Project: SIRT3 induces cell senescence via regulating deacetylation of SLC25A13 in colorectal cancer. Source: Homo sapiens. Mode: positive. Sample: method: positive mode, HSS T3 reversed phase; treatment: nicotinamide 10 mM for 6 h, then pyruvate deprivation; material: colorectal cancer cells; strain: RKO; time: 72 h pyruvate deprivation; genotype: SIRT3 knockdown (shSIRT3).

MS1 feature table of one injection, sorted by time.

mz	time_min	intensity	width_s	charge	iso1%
769.2381	8.44	8.6e5	9	-	-
187.1221	8.44	8.5e5	4	-	-
651.0491	8.44	8.2e5	6	-	-
705.2191	8.44	8.0e5	13	-	-
154.1219	8.44	6.8e5	5	-	-
779.7877	8.44	6.4e5	14	-	-
769.4194	8.44	6.1e5	9	-	-
857.6655	8.44	6.0e5	11	-	-
845.8604	8.44	6.0e5	5	-	-
768.9653	8.44	5.2e5	7	-	-
857.2653	8.44	5.2e5	11	2	81
846.0609	8.44	5.1e5	5	-	-
650.8176	8.44	4.8e5	11	-	-
779.3323	8.44	4.7e5	13	-	-
170.0956	8.44	4.6e5	4	-	-
313.1013	8.44	4.5e5	4	-	-
158.0957	8.44	4.0e5	5	-	-
846.1608	8.44	4.0e5	13	-	-
206.1166	8.44	3.8e5	4	-	-
117.0366	8.44	3.7e5	5	-	-
245.1274	8.44	3.1e5	4	-	-
114.0911	8.45	4.4e6	6	1	7
420.7245	8.45	1.7e6	4	2	39
769.3292	8.45	1.1e6	10	-	-
714.7223	8.45	1.0e6	8	-	-
857.3649	8.45	9.8e5	10	-	-
769.1470	8.45	9.1e5	10	-	-
714.5549	8.45	9.0e5	11	-	-
241.1082	8.45	8.6e5	5	-	-
650.8944	8.45	7.3e5	11	-	-
704.9679	8.45	6.7e5	6	3	122
714.4715	8.45	6.1e5	8	3	158
659.8988	8.45	5.8e5	14	-	-
857.5659	8.45	5.3e5	17	-	-
195.0868	8.45	3.6e5	4	-	-
714.3883	8.45	3.2e5	14	-	-
705.0519	8.47	1.2e6	7	3	80
779.6055	8.47	1.1e6	11	-	-
779.4239	8.47	1.1e6	7	-	-
705.1354	8.47	9.9e5	12	-	-
779.5144	8.47	9.4e5	10	-	-
650.9719	8.47	8.1e5	10	-	-
857.4657	8.47	7.9e5	10	-	-
376.1155	8.47	6.9e5	7	-	-
659.6666	8.47	6.0e5	9	-	-
129.1018	8.47	5.9e5	4	-	-
659.5899	8.47	5.7e5	8	-	-
714.9733	8.47	5.5e5	6	-	-
769.0555	8.47	5.1e5	11	-	-
952.6277	8.47	4.7e5	10	-	-
172.0960	8.47	4.5e5	18	-	-
845.9607	8.47	4.3e5	8	-	-
651.2028	8.47	4.2e5	6	-	-
952.4062	8.47	3.8e5	13	3	104
214.1063	8.49	4.5e6	4	1	10
212.0907	8.49	2.1e6	5	-	-
160.0420	8.49	8.6e5	5	-	-
168.1012	8.49	7.6e5	5	-	-
190.1065	8.49	6.7e5	5	-	-
217.1061	8.49	6.7e5	5	-	-
113.0595	8.49	6.5e5	13	-	-
375.1279	8.49	5.7e5	6	-	-
779.8792	8.49	4.9e5	9	-	-
144.1013	8.49	4.8e5	8	-	-
110.5216	8.49	4.5e5	12	-	-
248.1116	8.49	4.4e5	4	-	-
200.0908	8.49	4.3e5	8	-	-
112.0391	8.49	4.2e5	196	-	-
186.1116	8.49	4.2e5	9	-	-
660.0517	8.49	3.9e5	11	-	-
273.0977	8.49	3.6e5	7	-	-
173.0801	8.49	3.5e5	8	-	-
182.0804	8.49	3.3e5	9	-	-
380.8836	8.49	3.2e5	6	3	52
714.8891	8.50	7.2e5	15	-	-
474.2312	8.50	4.4e5	5	-	-
651.2801	8.50	3.6e5	11	-	-
199.9870	8.52	3.1e6	67	-	-
171.9921	8.52	2.5e6	68	-	-
242.0336	8.52	1.4e6	46	-	-
306.1466	8.52	8.4e5	8	-	-
88.0395	8.52	5.5e5	4	-	-
227.9816	8.52	5.2e5	4	-	-
705.4692	8.52	4.3e5	10	-	-
85.0774	8.52	4.0e5	7	-	-
219.0178	8.52	3.3e5	16	-	-
715.0560	8.52	3.2e5	9	-	-
247.0735	8.54	6.6e5	5	-	-
305.0786	8.54	4.3e5	5	-	-
274.1635	8.54	3.5e5	4	-	-
140.0700	8.55	1.6e6	10	-	-
291.1323	8.55	1.4e6	5	-	-
112.0755	8.55	1.2e6	6	-	-
323.1043	8.55	1.1e6	5	-	-
313.1529	8.55	7.1e5	4	-	-
769.5112	8.55	4.1e5	13	-	-
405.0073	8.55	3.4e5	68	-	-
321.1462	8.55	3.3e5	4	-	-
246.0782	8.57	1.7e6	4	-	-
200.0730	8.57	5.1e5	4	-	-
318.1894	8.57	3.4e5	5	-	-
230.1012	8.57	3.3e5	8	-	-
238.0706	8.59	2.3e6	4	-	-
162.0034	8.59	6.8e5	4	-	-
414.2464	8.59	6.2e5	5	-	-
276.1250	8.60	3.6e6	4	1	13
268.0624	8.60	3.3e5	4	-	-
259.1004	8.60	3.1e5	9	-	-
381.0985	8.62	4.0e6	6	2	38
252.1217	8.62	1.3e6	7	-	-
502.1828	8.62	6.3e5	4	-	-
382.0966	8.62	5.2e5	5	-	-
517.1938	8.62	5.1e5	6	-	-
464.2036	8.62	3.2e5	8	-	-
243.1327	8.63	7.4e5	4	-	-
231.0422	8.63	4.3e5	4	-	-
340.1308	8.63	4.1e5	4	-	-
169.9765	8.65	2.3e6	84	-	-
349.1045	8.65	1.2e6	4	-	-
210.0751	8.65	7.9e5	5	-	-
377.0993	8.67	1.6e6	5	-	-
260.1843	8.67	5.3e5	4	-	-
705.5523	8.67	3.6e5	6	-	-
113.0959	8.67	3.3e5	6	-	-
881.1067	8.68	3.8e5	8	-	-
608.3017	8.70	8.2e5	4	3	73
185.1064	8.72	1.1e6	5	-	-
184.0989	8.72	6.8e5	4	-	-
420.0392	8.72	5.8e5	39	-	-
317.2053	8.72	3.7e5	7	-	-
167.0331	8.73	2.3e6	8	-	-
453.3411	8.73	2.0e6	5	1	22
170.1167	8.73	1.0e6	5	-	-
206.0472	8.73	9.5e5	4	-	-
188.1272	8.73	8.5e5	5	-	-
314.0853	8.73	8.1e5	4	-	-
126.0909	8.73	6.5e5	6	-	-
142.1220	8.73	4.7e5	5	-	-
190.0489	8.73	4.5e5	8	-	-
991.1173	8.73	4.2e5	12	-	-
86.0061	8.73	3.9e5	6	-	-
105.0334	8.73	3.6e5	6	-	-
210.1090	8.73	3.5e5	5	-	-
303.1720	8.75	1.4e6	5	-	-
348.0685	8.75	8.2e5	51	-	-
439.0991	8.75	7.5e5	47	-	-
172.0054	8.75	6.6e5	3	-	-
227.1742	8.75	4.9e5	4	-	-
475.3229	8.75	4.1e5	4	-	-
169.0851	8.75	3.6e5	24	-	-
242.0646	8.76	1.5e6	5	-	-
186.1480	8.76	6.2e5	5	-	-
228.0854	8.76	4.4e5	4	-	-
200.0907	8.76	3.8e5	6	-	-
991.2432	8.76	3.5e5	14	-	-
111.0390	8.78	1.4e6	139	-	-
224.0728	8.78	8.9e5	5	-	-
286.0906	8.78	4.3e5	5	-	-
270.0392	8.80	9.4e5	5	-	-
259.0734	8.80	6.5e5	4	-	-
991.3046	8.80	3.6e5	18	-	-
248.0574	8.81	4.7e6	5	1	10
156.0647	8.81	1.5e6	6	-	-
642.1861	8.81	1.2e6	5	1	31
160.0419	8.81	1.1e6	5	-	-
483.1520	8.81	8.2e5	5	-	-
322.5942	8.81	7.3e5	5	2	33
202.0523	8.81	4.8e5	5	-	-
97.9914	8.81	4.3e5	126	-	-
786.1598	8.81	3.2e5	57	-	-
263.0835	8.83	2.0e6	5	1	14
319.0941	8.83	8.7e5	5	-	-
272.1300	8.83	7.4e5	6	-	-
257.6226	8.85	7.6e5	5	-	-
110.5216	8.85	5.9e5	18	-	-
183.1007	8.85	3.9e5	8	-	-
650.9714	8.85	3.2e5	7	-	-
220.0627	8.86	1.0e6	5	-	-
291.1146	8.86	1.0e6	4	-	-
128.1065	8.86	6.6e5	13	-	-
241.2024	8.86	5.8e5	4	-	-
276.1124	8.86	5.4e5	7	-	-
278.1009	8.86	5.0e5	4	-	-
351.1892	8.88	5.9e5	6	-	-
380.1994	8.88	5.7e5	6	2	37
116.1067	8.90	6.5e5	7	-	-
261.0349	8.91	1.5e6	5	-	-
284.0547	8.93	6.0e5	4	-	-
102.0338	8.94	1.3e6	140	-	-
120.0553	8.94	4.5e5	5	-	-
174.1117	8.96	1.4e6	6	-	-
91.0543	8.96	1.4e6	7	-	-
158.1168	8.96	4.0e5	9	-	-
157.0853	8.99	3.1e5	23	-	-
204.1221	9.01	8.5e5	8	-	-
233.0761	9.01	7.5e5	4	-	-
204.1043	9.03	1.7e6	5	-	-
182.1167	9.03	1.3e6	6	-	-
277.0668	9.03	9.3e5	5	-	-
200.1272	9.03	7.4e5	6	-	-
